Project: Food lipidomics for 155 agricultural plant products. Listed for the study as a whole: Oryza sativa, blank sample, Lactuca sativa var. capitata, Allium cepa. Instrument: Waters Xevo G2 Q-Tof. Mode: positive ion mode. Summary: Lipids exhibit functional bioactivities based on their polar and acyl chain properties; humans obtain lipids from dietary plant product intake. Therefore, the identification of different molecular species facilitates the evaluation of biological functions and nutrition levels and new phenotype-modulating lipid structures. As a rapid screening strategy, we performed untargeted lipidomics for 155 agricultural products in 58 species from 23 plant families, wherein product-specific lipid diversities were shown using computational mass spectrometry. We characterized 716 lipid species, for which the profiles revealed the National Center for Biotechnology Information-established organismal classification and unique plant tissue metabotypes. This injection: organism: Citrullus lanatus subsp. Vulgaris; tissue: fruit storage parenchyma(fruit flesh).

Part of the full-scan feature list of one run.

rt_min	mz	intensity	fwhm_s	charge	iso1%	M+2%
0.06	207.157	3.8e2	2	-	-	-
0.07	155.980	4.0e2	3	-	-	-
0.08	169.139	6.9e2	2	-	-	-
0.09	391.283	3.1e2	3	-	-	-
0.10	128.106	3.6e2	4	-	-	-
0.10	156.137	4.2e2	1	-	-	-
0.11	155.974	4.5e2	4	-	-	-
0.11	144.983	7.8e2	10	-	-	-
0.11	199.169	4.8e2	6	-	-	-
0.11	213.185	3.4e2	2	-	-	-
0.12	169.134	4.3e2	4	-	-	-
0.12	151.128	5.3e2	2	-	-	-
0.12	207.158	4.5e2	2	-	-	-
0.12	258.118	4.2e2	3	-	-	-
0.13	156.141	3.0e2	2	-	-	-
0.13	255.236	3.3e2	2	-	-	-
0.14	147.933	9.9e2	7	-	-	-
0.14	149.024	4.8e2	2	-	-	-
0.15	182.983	4.3e2	2	-	-	-
0.16	391.289	3.2e2	16	-	-	-
0.16	155.974	4.3e2	4	-	-	-
0.16	198.092	3.7e2	1	-	-	-
0.16	199.174	6.1e2	2	-	-	-
0.17	205.106	3.1e2	2	-	-	-
0.17	188.960	1.0e3	7	-	-	-
0.18	241.205	2.9e2	2	-	-	-
0.19	170.131	5.8e2	3	-	-	-
0.19	141.096	3.0e2	1	-	-	-
0.19	215.027	3.0e2	2	-	-	-
0.19	146.983	3.3e2	4	-	-	-
0.20	171.136	5.3e2	2	-	-	-
0.20	391.282	3.6e2	3	-	-	-
0.20	149.933	9.3e2	12	-	-	-
0.21	197.004	6.5e2	7	-	-	-
0.25	168.069	7.8e2	8	-	-	-
0.25	199.170	4.8e2	12	-	-	-
0.25	195.128	4.5e2	4	-	-	-
0.28	307.107	8.1e2	7	-	-	-
0.28	199.101	8.0e2	8	-	-	-
0.28	203.090	4.7e2	7	-	-	-
0.28	420.182	4.5e2	8	-	-	-
0.28	162.078	4.3e2	7	-	-	-
0.28	149.063	4.1e2	8	-	-	-
0.28	303.097	3.8e2	7	-	-	-
0.28	135.101	3.6e2	6	-	-	-
0.28	337.099	3.2e2	7	-	-	-
0.28	169.088	3.1e2	8	-	-	-
0.31	113.072	8.4e2	8	-	-	-
0.31	209.154	7.8e2	7	-	-	-
0.31	167.094	7.6e2	6	-	-	-
0.31	115.088	6.4e2	6	-	-	-
0.31	155.977	6.3e2	9	-	-	-
0.31	183.103	5.8e2	7	-	-	-
0.31	449.177	4.2e2	7	-	-	-
0.31	151.108	4.1e2	5	-	-	-
0.34	307.194	4.1e2	3	-	-	-
0.34	139.112	3.7e2	3	-	-	-
0.35	229.142	8.5e2	7	-	-	-
0.35	227.167	6.7e2	5	-	-	-
0.35	229.123	5.6e2	5	-	-	-
0.35	191.146	3.7e2	6	-	-	-
0.35	181.120	2.9e2	9	-	-	-
0.35	157.125	2.9e2	3	-	-	-
0.36	197.118	6.9e2	6	-	-	-
0.36	183.143	3.0e2	9	-	-	-
0.36	197.001	6.1e2	9	-	-	-
0.37	167.102	3.8e2	8	-	-	-
0.37	177.163	3.4e2	3	-	-	-
0.37	219.136	3.3e2	6	-	-	-
0.37	391.282	3.2e2	3	1	22	-
0.37	221.157	3.0e2	10	-	-	-
0.37	198.099	3.3e2	2	-	-	-
0.38	159.074	4.5e2	1	-	-	-
0.38	172.135	4.3e2	7	-	-	-
0.38	163.074	4.7e2	1	-	-	-
0.38	215.169	3.2e2	4	-	-	-
0.39	197.006	5.4e2	1	-	-	-
0.39	173.119	3.6e2	2	-	-	-
0.39	229.146	4.8e2	1	-	-	-
0.39	146.978	4.1e2	2	-	-	-
0.39	149.930	8.0e2	4	-	-	-
0.40	155.979	5.5e2	3	-	-	-
0.40	226.184	7.6e2	1	-	-	-
0.40	169.131	6.6e2	2	-	-	-
0.40	215.133	5.0e2	4	-	-	-
0.41	188.955	6.5e2	3	-	-	-
0.41	163.078	5.2e2	1	-	-	-
0.41	155.107	7.8e2	2	-	-	-
0.42	151.118	4.6e2	2	-	-	-
0.42	183.139	5.3e2	1	-	-	-
0.42	185.118	3.2e2	1	-	-	-
0.42	195.166	3.1e2	1	-	-	-
0.43	129.099	3.1e2	1	-	-	-
0.44	199.167	4.3e2	3	-	-	-
0.44	181.121	2.9e2	3	-	-	-
0.45	193.156	3.4e2	2	-	-	-
0.45	129.104	4.2e2	1	-	-	-
0.45	169.130	4.2e2	2	-	-	-
0.45	128.107	4.0e2	4	-	-	-
0.45	228.197	8.5e2	6	-	-	-
